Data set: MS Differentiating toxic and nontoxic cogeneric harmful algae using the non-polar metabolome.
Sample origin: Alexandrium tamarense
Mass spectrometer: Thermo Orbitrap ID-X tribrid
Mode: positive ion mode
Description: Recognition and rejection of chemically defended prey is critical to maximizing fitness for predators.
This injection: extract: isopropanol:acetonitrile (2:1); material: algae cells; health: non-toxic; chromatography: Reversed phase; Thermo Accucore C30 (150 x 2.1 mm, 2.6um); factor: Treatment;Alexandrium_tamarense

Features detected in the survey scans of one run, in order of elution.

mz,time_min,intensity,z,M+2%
617.512,6.49,2.9e6,1,8
1066.755,6.49,9.6e5,1,28
554.598,6.49,7.5e5,1,-
927.670,6.49,5.8e5,-,-
922.714,6.50,1.6e6,-,-
1212.034,6.50,1.4e6,1,39
986.802,6.50,7.5e5,1,-
577.519,6.50,6.7e5,1,-
1000.818,6.50,5.1e5,-,-
685.499,6.50,4.0e5,-,-
531.522,6.50,3.8e5,-,-
743.559,6.50,1.2e6,1,23
766.634,6.50,5.5e5,1,-
1007.753,6.50,5.3e5,-,-
924.730,6.50,5.0e5,-,-
896.698,6.50,4.7e5,-,-
693.564,6.50,4.0e5,1,-
535.556,6.51,1.4e6,1,-
896.649,6.51,4.3e5,-,-
903.563,6.51,4.1e5,1,-
638.572,6.51,3.8e5,-,-
622.661,6.52,9.7e5,1,-
636.677,6.52,7.3e5,1,-
173.448,6.52,6.0e5,-,-
688.609,6.52,5.2e5,-,-
928.672,6.52,5.0e5,-,-
1304.881,6.53,4.8e5,1,35
895.621,6.54,1.4e6,1,22
918.698,6.54,1.1e6,1,-
764.619,6.54,9.9e5,1,-
861.658,6.54,6.4e5,1,-
903.691,6.54,3.9e5,-,-
884.734,6.55,4.8e5,-,-
856.703,6.56,1.2e6,1,-
1144.769,6.56,7.1e5,1,-
1004.734,6.56,6.0e5,1,-
1355.806,6.56,4.1e5,1,-
791.790,6.56,3.8e5,-,-
1121.726,6.57,6.4e5,1,27
973.509,6.57,6.2e5,1,34
766.577,6.57,4.5e5,-,-
964.739,6.58,2.6e6,1,-
826.713,6.58,2.2e6,1,-
868.645,6.58,1.4e6,1,21
907.656,6.58,1.3e6,1,-
879.600,6.58,9.6e5,-,-
936.707,6.58,4.5e5,1,-
897.680,6.58,3.7e5,-,-
892.645,6.59,1.5e6,1,22
852.671,6.59,6.2e5,1,-
898.750,6.59,5.4e5,1,-
901.575,6.59,3.7e5,1,-
804.614,6.60,1.3e6,1,14
1016.740,6.60,8.7e5,1,26
934.749,6.60,6.8e5,1,-
1090.755,6.60,5.0e5,1,-
986.802,6.61,3.4e6,1,24
916.724,6.61,3.4e6,1,19
1000.818,6.61,2.3e6,1,23
944.755,6.61,1.1e6,1,28
1142.787,6.61,7.8e5,1,-
911.674,6.61,6.4e5,1,26
1164.901,6.61,4.9e5,1,34
748.567,6.62,1.5e6,1,13
921.679,6.62,8.0e5,1,-
478.389,6.62,2.9e6,-,-
492.405,6.62,1.4e6,1,-
568.530,6.62,7.5e5,1,-
1196.927,6.62,6.3e5,1,-
638.608,6.62,5.6e5,1,-
596.561,6.62,4.7e5,1,-
458.420,6.62,4.2e5,1,-
372.319,6.62,3.9e5,-,-
928.760,6.63,3.2e6,1,23
551.504,6.63,9.8e5,1,-
808.095,6.63,6.6e5,2,-
994.771,6.64,2.5e6,1,22
971.695,6.64,1.4e6,1,23
886.713,6.64,1.2e6,1,18
1403.874,6.64,6.1e5,1,37
1022.802,6.64,4.9e5,1,-
1404.376,6.64,4.1e5,2,-
1369.821,6.65,2.0e6,1,28
1386.848,6.65,1.3e6,1,41
822.682,6.65,1.1e6,1,-
1076.849,6.65,6.8e5,1,33
688.609,6.65,6.6e5,1,-
1168.803,6.65,4.9e5,1,48
1012.818,6.65,3.8e5,1,29
798.640,6.66,3.6e6,1,17
1582.138,6.66,2.6e6,1,55
972.729,6.66,1.8e6,1,18
992.755,6.66,1.5e6,1,-
854.687,6.66,1.1e6,1,-
1250.917,6.66,1.1e6,1,46
1062.833,6.66,9.8e5,1,23
946.713,6.66,9.2e5,1,-
1142.954,6.66,8.7e5,1,26
850.713,6.66,6.0e5,1,-
1121.691,6.66,5.4e5,1,-
764.640,6.66,5.3e5,1,-
920.698,6.66,4.7e5,-,-
914.687,6.66,4.4e5,1,-
984.765,6.66,4.4e5,1,-
818.630,6.66,4.1e5,1,-
1054.721,6.66,4.0e5,1,-
924.765,6.66,4.0e5,1,-
826.671,6.66,3.7e5,1,-
906.718,6.67,2.5e6,1,18
956.734,6.67,2.3e6,1,15
878.687,6.67,1.8e6,1,-
898.713,6.67,1.4e6,1,28
923.717,6.67,1.1e6,1,-
1092.771,6.67,1.1e6,1,-
950.745,6.67,1.1e6,-,-
1144.802,6.67,1.0e6,1,31
1200.902,6.67,8.9e5,1,38
858.660,6.67,7.5e5,1,-
932.733,6.67,6.4e5,-,-
903.564,6.67,5.9e5,1,21
988.797,6.67,5.9e5,-,-
1024.760,6.67,5.6e5,-,-
967.616,6.67,5.6e5,1,-
338.342,6.67,5.3e5,1,-
942.740,6.67,5.0e5,1,-
1098.755,6.67,4.6e5,-,-
1099.709,6.68,2.4e6,1,25
862.713,6.68,1.5e6,1,13
974.781,6.68,9.6e5,1,23
928.702,6.68,5.6e5,1,-
1659.156,6.68,5.3e5,2,-
933.672,6.68,4.0e5,-,-
998.745,6.68,4.0e5,-,-
934.692,6.69,2.2e6,1,23
872.698,6.69,9.0e5,1,-
918.660,6.69,4.5e5,-,-
971.774,6.69,4.2e5,-,-
966.755,6.70,2.9e6,1,-
894.661,6.70,2.7e6,1,-
976.739,6.70,2.1e6,1,19
948.729,6.70,2.0e6,1,-
806.687,6.70,1.8e6,1,-
887.616,6.70,1.7e6,1,-
1120.769,6.70,1.7e6,1,25
990.755,6.70,1.1e6,1,-
954.718,6.70,9.3e5,1,-
911.617,6.70,9.1e5,-,-
874.714,6.70,7.3e5,1,-
871.665,6.70,5.4e5,-,-
933.270,6.70,5.1e5,-,-
1024.797,6.70,5.0e5,-,-
762.624,6.70,4.7e5,-,-
1025.763,6.70,4.2e5,-,-
886.674,6.70,4.0e5,1,-
834.719,6.70,3.7e5,-,-
772.573,6.71,2.0e6,1,-
856.645,6.71,1.8e6,1,-
872.604,6.71,9.9e5,-,-
786.588,6.71,9.4e5,1,-
807.593,6.71,8.8e5,-,-
948.568,6.71,7.0e5,1,-
910.714,6.71,5.8e5,1,-
886.620,6.71,5.7e5,-,-
908.698,6.71,5.0e5,-,-
814.619,6.72,3.3e6,1,10
806.630,6.72,1.1e6,1,-
1308.913,6.72,7.4e5,1,39
784.500,6.72,6.1e5,-,-
1272.838,6.73,8.7e5,1,-
1138.834,6.73,8.0e5,1,-
920.620,6.73,5.2e5,-,-
904.940,6.73,4.2e5,-,-
921.634,6.73,4.0e5,-,-
680.703,6.73,2.4e6,1,14
694.719,6.73,2.2e6,1,-
1289.865,6.73,1.8e6,1,39
1824.451,6.73,1.6e6,1,65
782.645,6.73,1.1e6,1,20
1002.698,6.73,5.9e5,1,-
1800.306,6.73,5.8e5,1,-
1192.880,6.73,3.8e5,-,-
1118.787,6.74,2.2e6,1,40
950.802,6.74,2.0e6,1,25
1761.403,6.74,1.3e6,1,60
1047.819,6.74,8.1e5,1,-
958.750,6.74,5.2e5,-,-
982.750,6.74,4.0e5,-,-
892.724,6.75,1.6e6,1,24
1777.356,6.75,1.3e6,1,87
962.802,6.75,9.7e5,1,-
1022.754,6.75,8.4e5,1,-
1001.540,6.75,6.4e5,1,-
976.818,6.75,4.6e5,-,-
638.656,6.75,3.8e5,-,-
812.698,6.76,3.0e6,1,17
936.786,6.76,2.7e6,1,22
1382.929,6.76,2.1e6,1,36
932.733,6.76,1.3e6,-,-
876.672,6.76,1.3e6,1,-
858.718,6.76,8.0e5,-,-
